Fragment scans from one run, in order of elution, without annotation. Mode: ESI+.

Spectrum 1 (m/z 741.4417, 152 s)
OTHER PEAKS (≤ 10 %):
115.0927,197.1353,213.0966,231.1189,245.1313,370.2111,423.2219,440.2563,467.2685,498.2852,595.3318
MAIN PEAKS (> 10 %):
155.0793,183.1532,217.1364,230.1182,252.1366,268.1690,284.1353,302.1547,337.2274,365.2245,366.2303,399.2105,484.2954,485.2977,512.2886,513.2880,594.3303

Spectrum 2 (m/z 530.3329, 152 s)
OTHER PEAKS (≤ 10 %):
120.0898,127.0924,146.0979,151.0861,169.1305,246.1311,274.1650,283.3204,284.1544,287.2178,297.1106,299.0916,312.6808,337.2321,383.2357,384.2238,443.1946
MAIN PEAKS (> 10 %):
70.0703,155.0853,217.1349,229.1581,230.1600,245.1262,286.1865,302.1496

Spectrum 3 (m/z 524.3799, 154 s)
OTHER PEAKS (≤ 10 %):
86.0997,110.0746,160.1015,166.0598,170.1434,183.1531,186.1810,212.1484,215.1458,216.1527,229.1615,244.1609,261.1334,311.2181,319.6623,326.2072,387.2466,409.2772
MAIN PEAKS (> 10 %):
116.0744,169.1368,185.1678,197.1328,198.1316,211.1490,213.1615,310.2236,312.2013,313.1974

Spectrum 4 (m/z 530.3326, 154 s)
OTHER PEAKS (≤ 10 %):
70.0711,86.0997,110.0746,144.1058,183.1540,184.1551,200.1086,218.1471,243.1158,252.1452,263.1471,266.1286,277.1525,281.1249,284.1438,326.1911,360.1968,414.1793,461.2660
MAIN PEAKS (> 10 %):
127.0902,155.0886,217.1398,229.1583,230.1577,245.1314,286.1871,302.1550,383.2343

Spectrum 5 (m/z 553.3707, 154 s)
OTHER PEAKS (≤ 10 %):
98.0631,155.1122,178.0562,201.1312,212.1089,228.1435,230.1625,247.1229,252.2082,267.7466,304.1171,307.1817,325.1961,329.2841,343.2091,344.1826,393.2152,403.2131,440.2634,451.2179,452.9392
MAIN PEAKS (> 10 %):
183.1550,200.1413,211.1467,213.0937,229.1565,326.2117,327.2130

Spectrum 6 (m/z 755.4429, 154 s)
OTHER PEAKS (≤ 10 %):
84.0830,167.0881,211.1402,242.0775,288.1581,295.1358,314.1701,316.1519,325.1811,342.1426,343.2088,397.1363,399.2039,411.2785,426.2396,440.5310,455.2212,491.2402
MAIN PEAKS (> 10 %):
86.1056,212.1099,213.1113,229.1602,231.1694,299.1464,309.1400,415.2177,440.2625,441.2536

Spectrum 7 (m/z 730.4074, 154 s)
OTHER PEAKS (≤ 10 %):
70.0721,218.1433,228.1378,243.0923,245.1688,257.0948,391.2328,459.2132,487.2003,489.2827
MAIN PEAKS (> 10 %):
129.1029,147.1173,217.1355,226.1601,244.1702,340.1354,488.2864

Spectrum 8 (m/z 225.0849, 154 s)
OTHER PEAKS (≤ 10 %):
153.0550,154.0462,171.0665,172.0684,181.0628,197.0680,208.0627
MAIN PEAKS (> 10 %):
179.0635,180.0680,207.0603

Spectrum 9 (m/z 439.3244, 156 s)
OTHER PEAKS (≤ 10 %):
70.0700,86.1006,184.1559,324.2322
MAIN PEAKS (> 10 %):
116.0744,183.1536,211.1493,212.1510,229.1587,326.2121

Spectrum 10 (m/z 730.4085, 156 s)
OTHER PEAKS (≤ 10 %):
70.0691,129.1064,218.1438,243.0820,489.2907
MAIN PEAKS (> 10 %):
147.1160,217.1376,226.1585,244.1699,245.1668,340.1342,488.2884

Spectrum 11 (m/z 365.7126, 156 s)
OTHER PEAKS (≤ 10 %):
104.0535,110.0745,120.0882,131.0949,145.0517,153.1061,157.0591,172.1100,183.1270,235.0814,243.0925,270.1088,276.2509,283.0410,287.0768
MAIN PEAKS (> 10 %):
70.0685,84.0829,147.1183,156.0781,167.0847,168.0839,205.1077,217.1353,218.1418,226.1581,244.1698,245.1651,257.1065

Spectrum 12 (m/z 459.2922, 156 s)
OTHER PEAKS (≤ 10 %):
70.0680,72.0840,136.0749,147.0777,153.1376,166.0879,181.1141,186.0629,191.0872,213.1268,229.1629,245.1293,247.0916,267.1001,293.1677,348.1901,364.2263,365.2158,375.6560,384.1166,424.8716
MAIN PEAKS (> 10 %):
169.1400,195.1184,197.1312,263.1435,264.1411,360.1945,361.2012

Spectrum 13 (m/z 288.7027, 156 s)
OTHER PEAKS (≤ 10 %):
70.0689,83.0632,86.0972,101.0265,112.0831,123.1190,145.0593,161.1434,166.0704,173.0898,183.1529,189.1066,190.0840,194.1140,200.1445,206.1312,220.1443,231.0969,234.1301,251.1589,273.2186
MAIN PEAKS (> 10 %):
110.0753,116.0766,159.0706,178.1356,179.1425,202.1126,223.1607

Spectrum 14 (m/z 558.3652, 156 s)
OTHER PEAKS (≤ 10 %):
110.0745,126.0606,171.1572,195.1196,197.1259,199.1497,213.1093,229.1537,230.1541,326.2072,327.2098,341.9890,344.1921,357.2231,482.4214
MAIN PEAKS (> 10 %):
263.1425,264.1474,360.1945,361.1987

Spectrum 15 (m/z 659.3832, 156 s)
OTHER PEAKS (≤ 10 %):
213.0855,217.1326,229.1261,298.1606,299.1682,316.1684,376.7316,492.2601,588.2941
MAIN PEAKS (> 10 %):
141.1048,169.1011,199.1113,227.1069,245.1262,247.1300,344.1875,345.1826,491.2590

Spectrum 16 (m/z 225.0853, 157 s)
OTHER PEAKS (≤ 10 %):
168.0699,181.1141,197.0812,208.0801
MAIN PEAKS (> 10 %):
152.0558,153.0509,179.0649,180.0670,207.0573

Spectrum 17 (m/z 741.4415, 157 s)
MAIN PEAKS (> 10 %):
155.0834,183.1583,188.1467,211.1492,213.0971,217.1351,229.1484,230.1210,231.1163,240.1798,245.1348,252.1357,255.1074,285.2065,326.2142,337.2281,338.2325,343.2176,365.2296,366.2136,415.2313,484.2933,485.2985,512.2917,514.2914,577.3035,594.3209,596.3889

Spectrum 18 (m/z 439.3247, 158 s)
OTHER PEAKS (≤ 10 %):
70.0694,86.1009,184.1555,230.1608
MAIN PEAKS (> 10 %):
116.0750,183.1532,211.1477,212.1516,229.1602,326.2128

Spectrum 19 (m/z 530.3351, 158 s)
OTHER PEAKS (≤ 10 %):
183.1550,218.1447,240.1742,269.1568,284.1444,337.2268,384.2354,399.2029
MAIN PEAKS (> 10 %):
120.0860,127.0900,155.0841,217.1391,229.1591,230.1631,245.1326,286.1794,302.1550,383.2311

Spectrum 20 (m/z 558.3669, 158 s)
OTHER PEAKS (≤ 10 %):
171.1542,199.1488
MAIN PEAKS (> 10 %):
195.1190,263.1429,264.1481,360.1954,361.1989

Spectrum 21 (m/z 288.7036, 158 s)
OTHER PEAKS (≤ 10 %):
95.0690,111.0712,116.0743,120.0685,145.0591,146.0127,155.0920,205.1530,234.1357,252.1469,270.1732
MAIN PEAKS (> 10 %):
70.0722,86.0995,93.0490,110.0752,178.1365,179.1384,206.1273,223.1580,224.1598,251.1559

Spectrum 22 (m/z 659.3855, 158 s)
OTHER PEAKS (≤ 10 %):
120.0848,217.1410,245.1338,247.1313,316.1681
MAIN PEAKS (> 10 %):
141.1058,169.1008,199.1110,227.1084,229.1207,344.1865,345.1875,491.2498

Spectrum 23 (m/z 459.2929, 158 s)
OTHER PEAKS (≤ 10 %):
72.0839,85.0382,90.0593,115.0923,170.0588,170.1419,185.0554,195.1172,205.1074,226.1044,230.1117,240.1272,245.1313,264.1420,267.1169,314.1355,318.2272,322.1166,327.2277,339.2122,355.1624,361.2038,439.1396
MAIN PEAKS (> 10 %):
70.0681,169.1387,197.1311,263.1418,360.1923

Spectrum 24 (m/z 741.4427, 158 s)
OTHER PEAKS (≤ 10 %):
211.1479,213.0899,231.1230,252.1412,284.1407,286.2022,338.2306,366.2273,371.2078,440.2508,485.2926,497.2736
MAIN PEAKS (> 10 %):
120.0813,155.0856,183.1516,217.1361,230.1164,240.1721,245.1324,285.1960,302.1517,337.2256,365.2252,399.2052,484.2930,512.2871,513.2889,594.3246

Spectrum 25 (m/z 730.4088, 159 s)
OTHER PEAKS (≤ 10 %):
226.1647,320.1404,342.1418,345.1432,347.1949
MAIN PEAKS (> 10 %):
161.0461,167.0795,183.1613,186.0800,199.1805,201.1193,217.1355,244.1680,245.1612,286.2130,301.1999,321.1220,324.1447,340.1305,344.2028,394.6946,407.1255,459.2048,467.2945,470.9394,485.3092,488.2911,542.2579

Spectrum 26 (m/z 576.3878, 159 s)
OTHER PEAKS (≤ 10 %):
70.0742,95.0628,116.0697,138.0705,166.0676,179.1462,184.1593,197.1436,213.1475,224.1567,225.1660,281.1349,327.2155,383.2296,397.7016,410.7090
MAIN PEAKS (> 10 %):
110.0742,178.1406,183.1566,206.1343,211.1485,212.1490,223.1600,229.1551,251.1532,252.1526,326.2147,461.2895

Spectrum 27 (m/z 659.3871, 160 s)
OTHER PEAKS (≤ 10 %):
141.1064,217.1354,245.1287,247.1310,298.1566,316.1697,326.1751,374.1774,491.2512
MAIN PEAKS (> 10 %):
169.1015,199.1115,227.1072,229.1228,344.1866,345.1860

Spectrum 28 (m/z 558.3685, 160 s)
OTHER PEAKS (≤ 10 %):
171.1534
MAIN PEAKS (> 10 %):
263.1439,264.1453,360.1962,361.1990

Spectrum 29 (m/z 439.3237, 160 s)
OTHER PEAKS (≤ 10 %):
70.0705,116.0759,184.1560,212.1476,230.1550,327.2224
MAIN PEAKS (> 10 %):
86.0994,183.1532,211.1493,229.1593,326.2094

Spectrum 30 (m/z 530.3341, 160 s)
OTHER PEAKS (≤ 10 %):
70.0702,120.0837,156.0859,245.1342,274.1664,284.1415,286.1769
MAIN PEAKS (> 10 %):
127.0920,155.0867,217.1361,229.1589,230.1648,383.2268

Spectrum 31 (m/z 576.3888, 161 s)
OTHER PEAKS (≤ 10 %):
179.1377,184.1607,204.1409,206.1347,212.1467,226.1236,230.1641,245.1314,324.2347,344.1903,354.1181,382.1823,433.2907,538.2725
MAIN PEAKS (> 10 %):
110.0747,116.0742,138.0665,178.1374,183.1550,211.1492,223.1594,224.1642,229.1632,251.1561,252.1602,326.2098,327.2155,461.2966

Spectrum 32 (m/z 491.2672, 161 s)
OTHER PEAKS (≤ 10 %):
116.0747,132.0818,173.1148,227.1111,234.1396,268.1739,344.0783,381.6591
MAIN PEAKS (> 10 %):
104.0579,120.0885,156.0947,181.0976,201.1082,202.1059,211.1490,215.1600,217.1371,229.1097,230.1076,245.1345,263.1390,328.1612,328.7054,360.1926,376.1729,377.1793,400.1972,435.3011

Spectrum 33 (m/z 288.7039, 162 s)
OTHER PEAKS (≤ 10 %):
83.0646,93.0466,95.0646,116.0751,181.1106,206.1368
MAIN PEAKS (> 10 %):
110.0753,178.1362,223.1596,251.1515

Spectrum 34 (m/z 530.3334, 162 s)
OTHER PEAKS (≤ 10 %):
70.0713,245.1327,284.1432,287.1845,302.1505,383.2255,384.2303
MAIN PEAKS (> 10 %):
127.0908,155.0848,217.1369,229.1586,230.1566,286.1815

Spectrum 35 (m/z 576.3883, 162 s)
OTHER PEAKS (≤ 10 %):
116.0739,155.0841,206.1312,217.1326,224.1655,234.1255,244.0946,324.2393,327.2134,331.1912,439.2939,442.2578,452.1790
MAIN PEAKS (> 10 %):
110.0753,178.1398,183.1532,211.1470,223.1592,229.1591,251.1531,252.1597,326.2126,461.2846

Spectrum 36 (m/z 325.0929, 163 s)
OTHER PEAKS (≤ 10 %):
85.0147,103.0351,116.0723,120.0445,128.0546,136.0822,138.1572,159.0652,173.0562,181.1054,192.0487,193.7869,199.1176,221.1099,222.0215,224.0198,233.1214,245.1514,247.0914,294.1550,302.1965,308.1204
MAIN PEAKS (> 10 %):
146.0302,147.0312,172.0441,174.0386,180.0517,190.0391

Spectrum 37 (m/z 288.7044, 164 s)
OTHER PEAKS (≤ 10 %):
70.0701,86.1002,93.0499,155.0962,179.1411,234.1314
MAIN PEAKS (> 10 %):
95.0621,110.0766,116.0728,178.1389,206.1319,223.1587,224.1617,251.1550

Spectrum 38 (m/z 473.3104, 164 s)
OTHER PEAKS (≤ 10 %):
183.1559,218.1370,245.1271,246.1299,247.0530,251.1236,320.0838,376.2281
MAIN PEAKS (> 10 %):
217.1380,229.1588,230.1632

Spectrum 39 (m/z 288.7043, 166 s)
OTHER PEAKS (≤ 10 %):
86.1042,95.0625,179.1390,206.1347,224.1594
MAIN PEAKS (> 10 %):
70.0696,93.0476,110.0760,116.0742,178.1366,223.1601,251.1534

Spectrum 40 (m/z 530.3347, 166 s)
OTHER PEAKS (≤ 10 %):
217.1413,230.1615,245.1289,284.1439,286.1787,302.1563
MAIN PEAKS (> 10 %):
127.0898,155.0851,229.1593,383.2328

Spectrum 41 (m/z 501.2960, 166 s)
OTHER PEAKS (≤ 10 %):
70.0695,120.0850,156.0929,184.0795,204.1400,231.1214,318.1580,415.1980
MAIN PEAKS (> 10 %):
133.0645,136.0791,155.0843,183.1544,213.0927,217.1364,229.1018,230.1169,233.1311,240.1779,245.1299,252.1376,261.1272,301.1900,329.1894,337.2275,365.2153,390.1868,399.2059,408.1931

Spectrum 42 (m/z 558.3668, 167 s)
OTHER PEAKS (≤ 10 %):
70.0673,126.0574,171.1547,195.1175,199.1522,204.0866,217.1329,326.2144,362.1890,430.1967
MAIN PEAKS (> 10 %):
263.1459,264.1487,360.1953,361.1989

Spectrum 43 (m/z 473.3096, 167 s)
OTHER PEAKS (≤ 10 %):
147.0469,163.0507,178.1412,183.1557,197.1350,203.0316,216.1245,218.1406,235.1555,241.1659,245.1291,246.1408,262.1231,349.2415,360.2213,376.2367
MAIN PEAKS (> 10 %):
70.0663,120.0827,217.1335,229.1593,247.0490

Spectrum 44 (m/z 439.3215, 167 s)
OTHER PEAKS (≤ 10 %):
86.1017,98.0654,120.0827,148.0845,185.1859,195.1210,202.1153,216.1058,217.1378,302.1526,308.1991,324.1339,333.6592,337.2063,391.7502
MAIN PEAKS (> 10 %):
70.0673,167.1240,183.1512,184.1435,211.1446,229.1587,326.2082,327.2114

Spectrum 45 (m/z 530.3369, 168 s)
OTHER PEAKS (≤ 10 %):
230.1620,284.1426
MAIN PEAKS (> 10 %):
127.0925,155.0856,229.1600

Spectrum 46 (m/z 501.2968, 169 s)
OTHER PEAKS (≤ 10 %):
116.0739,156.0900,184.0726,214.0942,229.1446,231.1258,234.1390,240.1789,284.1303,301.1980,302.1882,408.1964,415.2018
MAIN PEAKS (> 10 %):
70.0690,120.0834,127.0896,136.0799,155.0854,183.1534,204.1451,213.0922,217.1357,230.1163,233.1313,245.1351,252.1363,261.1240,337.2277

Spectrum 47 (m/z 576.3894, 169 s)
OTHER PEAKS (≤ 10 %):
110.0706,116.0748,153.0981,184.0769,233.1069,234.1266,325.1468,326.7091,336.1902,358.1841,440.2358,557.9106,574.2482
MAIN PEAKS (> 10 %):
178.1427,183.1504,211.1439,212.1577,217.1374,223.1570,224.1597,229.1588,245.1314,251.1544,252.1571,276.9291,326.2092,461.2957,462.2580

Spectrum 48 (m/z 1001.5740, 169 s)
OTHER PEAKS (≤ 10 %):
120.0871,596.3303
MAIN PEAKS (> 10 %):
155.0875,183.1498,229.1633,230.1182,240.1747,245.1370,252.1387,261.1292,302.1520,329.1867,337.2276,338.2333,343.1921,365.2222,366.2234,390.1850,408.1938,440.2492,484.2920,500.2815,505.2603,530.2941,562.2768,577.3019,594.3271,595.3264

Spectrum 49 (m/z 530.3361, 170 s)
OTHER PEAKS (≤ 10 %):
70.0695,183.1526,284.1432,302.1518
MAIN PEAKS (> 10 %):
127.0908,155.0858,229.1592,230.1597

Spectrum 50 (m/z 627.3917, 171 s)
OTHER PEAKS (≤ 10 %):
70.0689,129.0700,211.1529,212.1413,218.1436,231.1161,239.0912,258.1542,303.1724,310.1377,365.2068,399.2025,476.2942,511.2031,525.7607,576.3232,602.3495,625.2556
MAIN PEAKS (> 10 %):
155.0857,217.1341,229.1557,245.1331,252.1313,286.1808,367.1915,383.2332,384.2347,530.2909

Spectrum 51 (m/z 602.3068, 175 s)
OTHER PEAKS (≤ 10 %):
84.0537,120.0896,139.0879,168.0864,183.1529,215.1509,219.1240,224.0867,236.1339,246.1506,325.1673,326.6518,361.1908,406.6912,448.1760,463.0607,466.6890,478.7880
MAIN PEAKS (> 10 %):
70.0727,116.0761,217.1369,218.1404,229.1586,245.1303,312.1419,340.1369,341.1325,459.2006

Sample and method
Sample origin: Pseudomonas aeruginosa
Instrument: microTOF LC
Study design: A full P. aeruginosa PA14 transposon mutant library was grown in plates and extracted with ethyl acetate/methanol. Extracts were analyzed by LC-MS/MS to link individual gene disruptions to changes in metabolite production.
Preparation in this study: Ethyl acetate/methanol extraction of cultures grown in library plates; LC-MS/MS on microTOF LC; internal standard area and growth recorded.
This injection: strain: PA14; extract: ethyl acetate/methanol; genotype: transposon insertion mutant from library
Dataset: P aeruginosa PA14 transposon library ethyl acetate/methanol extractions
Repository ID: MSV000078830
